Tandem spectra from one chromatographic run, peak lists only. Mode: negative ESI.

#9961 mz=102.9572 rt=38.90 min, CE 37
59.0139 <9999>
69.6952 <9750>
87.7833 <9418>
54.3435 <9325>

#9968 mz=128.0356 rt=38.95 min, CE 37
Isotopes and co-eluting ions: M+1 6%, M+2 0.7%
128.0360 <9999>
75.5428 <3310>
102.8254 <3095>
70.6219 <2998>
59.2698 <2954>

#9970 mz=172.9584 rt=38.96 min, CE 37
75.0090 <9999>
154.9478 <3718>
172.9589 <316>
90.0661 <205>
51.9912 <202>

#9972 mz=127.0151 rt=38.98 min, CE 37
126.9054 <9999>

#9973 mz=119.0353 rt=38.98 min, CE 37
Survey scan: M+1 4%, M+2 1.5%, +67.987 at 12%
119.0357 <9999>
56.8262 <6196>
71.9583 <5522>
50.7592 <5463>
75.0091 <5214>
103.5694 <4885>

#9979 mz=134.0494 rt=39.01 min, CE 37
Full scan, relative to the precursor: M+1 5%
134.0479 <9999>
107.0367 <2092>
72.2727 <1001>
83.0875 <524>
52.4637 <438>

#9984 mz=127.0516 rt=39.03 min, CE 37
126.9053 <9999>
127.0496 <70>

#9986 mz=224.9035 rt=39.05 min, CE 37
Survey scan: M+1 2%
126.9054 <9999>
224.9041 <291>

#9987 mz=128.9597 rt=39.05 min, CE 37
107.4828 <9999>
63.8422 <8398>
62.4646 <8368>

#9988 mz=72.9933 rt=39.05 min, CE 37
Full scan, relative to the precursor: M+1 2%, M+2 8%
61.8758 <9999>
52.6401 <9472>
58.0438 <9325>

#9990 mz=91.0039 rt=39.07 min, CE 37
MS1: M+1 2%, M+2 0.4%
73.3302 <9999>
52.4923 <6181>
61.1046 <5307>

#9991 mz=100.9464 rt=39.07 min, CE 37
100.9463 <9999>
66.8523 <700>
71.0954 <690>
65.2522 <685>

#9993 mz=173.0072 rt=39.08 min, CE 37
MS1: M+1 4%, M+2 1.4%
75.0090 <9999>
154.9482 <4138>

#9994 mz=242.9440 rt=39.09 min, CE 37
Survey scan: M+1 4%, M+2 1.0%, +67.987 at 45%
174.9565 <9999>
146.9616 <3972>
118.9670 <1155>
214.8356 <533>
114.8991 <507>
83.9158 <481>
84.8730 <410>

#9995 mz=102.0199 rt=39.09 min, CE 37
56.8665 <9999>
73.0415 <9892>

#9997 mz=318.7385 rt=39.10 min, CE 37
318.7384 <9999>
126.9054 <1227>
310.8942 <673>
89.9933 <563>

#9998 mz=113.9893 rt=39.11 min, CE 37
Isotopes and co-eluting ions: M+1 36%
70.8266 <9999>
70.8222 <3838>
97.3892 <2040>
86.6003 <1781>
60.4993 <1765>
98.0869 <1661>

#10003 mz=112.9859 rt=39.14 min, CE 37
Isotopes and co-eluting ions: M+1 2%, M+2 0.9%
102.5474 <9999>
64.6569 <9208>

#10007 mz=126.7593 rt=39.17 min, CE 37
126.9053 <9999>

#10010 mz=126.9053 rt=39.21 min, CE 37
126.9054 <9999>

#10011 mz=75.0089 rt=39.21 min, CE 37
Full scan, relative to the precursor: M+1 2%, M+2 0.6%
75.0090 <9999>
72.9933 <755>

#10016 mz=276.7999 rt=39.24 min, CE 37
126.9054 <9999>
276.8002 <7289>
170.1541 <228>
50.0437 <217>

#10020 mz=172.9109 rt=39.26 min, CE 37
75.0089 <9999>
154.9477 <5659>
72.5432 <610>
87.7141 <352>
60.2789 <324>
150.7762 <312>
121.2745 <305>
50.4501 <283>
64.7286 <279>
120.4835 <269>

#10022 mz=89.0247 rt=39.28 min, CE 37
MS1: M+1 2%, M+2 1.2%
89.0246 <9999>
73.0648 <2049>
59.0206 <1551>

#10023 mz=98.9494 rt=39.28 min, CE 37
98.9494 <9999>
70.7663 <1633>
70.7622 <584>
82.9544 <341>

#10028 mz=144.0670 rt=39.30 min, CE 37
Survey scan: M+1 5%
94.5496 <9999>
68.8023 <9071>
50.2705 <8959>
51.0174 <8720>
142.4340 <8715>
50.2207 <8407>
60.2448 <8324>

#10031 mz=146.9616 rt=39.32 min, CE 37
123.7284 <9999>
50.7268 <8886>
109.7271 <8598>
120.8494 <8378>
94.9751 <8285>
77.3285 <8261>
86.8390 <7841>

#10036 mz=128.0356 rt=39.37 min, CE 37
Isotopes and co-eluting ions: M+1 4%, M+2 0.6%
128.0354 <9999>
96.6429 <2491>
51.8883 <2444>
87.9251 <2408>
121.2333 <2405>
71.7591 <2351>
50.6048 <2181>
76.4264 <2120>
89.1053 <2092>

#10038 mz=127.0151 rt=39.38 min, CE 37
126.9054 <9999>

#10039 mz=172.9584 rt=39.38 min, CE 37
75.0089 <9999>
154.9480 <7460>
172.9585 <723>
76.9703 <360>
61.9629 <321>

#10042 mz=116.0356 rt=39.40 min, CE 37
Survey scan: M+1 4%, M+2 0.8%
86.7488 <9999>
79.3512 <9760>
52.6017 <9687>
61.9477 <9086>
70.3078 <8564>

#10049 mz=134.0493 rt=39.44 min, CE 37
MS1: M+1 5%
134.0477 <9999>
107.0367 <3283>
117.2582 <501>

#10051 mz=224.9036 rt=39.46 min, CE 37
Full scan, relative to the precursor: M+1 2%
126.9054 <9999>
224.9048 <486>

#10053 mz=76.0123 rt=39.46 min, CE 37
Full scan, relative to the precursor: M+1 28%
76.0124 <9999>
74.4512 <4487>
55.5207 <4238>
68.4107 <4130>
63.3582 <3964>

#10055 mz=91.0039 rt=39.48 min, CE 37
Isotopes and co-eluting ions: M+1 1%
72.3595 <9999>
85.1942 <5156>

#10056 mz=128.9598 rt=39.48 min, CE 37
58.0373 <9999>
65.0120 <9550>
73.0981 <9242>
110.9030 <7743>

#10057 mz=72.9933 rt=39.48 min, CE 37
51.3083 <9999>

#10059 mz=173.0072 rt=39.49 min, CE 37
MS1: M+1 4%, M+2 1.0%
75.0090 <9999>
154.9478 <7240>
73.0074 <358>
65.9589 <357>

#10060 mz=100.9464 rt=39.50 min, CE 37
100.9464 <9999>
70.9706 <5532>
70.9664 <1310>
97.3820 <932>
63.6784 <703>
66.3389 <633>

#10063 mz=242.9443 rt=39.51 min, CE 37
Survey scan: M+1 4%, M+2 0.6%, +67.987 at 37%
174.9566 <9999>
146.9613 <5351>
118.9669 <649>
138.1203 <557>
50.9069 <514>

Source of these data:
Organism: Mus musculus
MS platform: Thermo Q Exactive Plus Orbitrap
Preparation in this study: Hepatocytes extracted on dry ice with 80:20 methanol:water, dried, reconstituted in acetonitrile:methanol:water; mixed mode HILICpak VT50 2D column, Q Exactive Plus, negative ESI, full MS 65-975 m/z.
Genotype: wild type
Time: 60 min after glutamine
Treatment: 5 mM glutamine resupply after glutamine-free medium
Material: primary hepatocytes
Sample: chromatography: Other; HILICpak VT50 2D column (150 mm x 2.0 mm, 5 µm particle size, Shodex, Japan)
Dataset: GLS2KO vs WT mouse hepatocytes
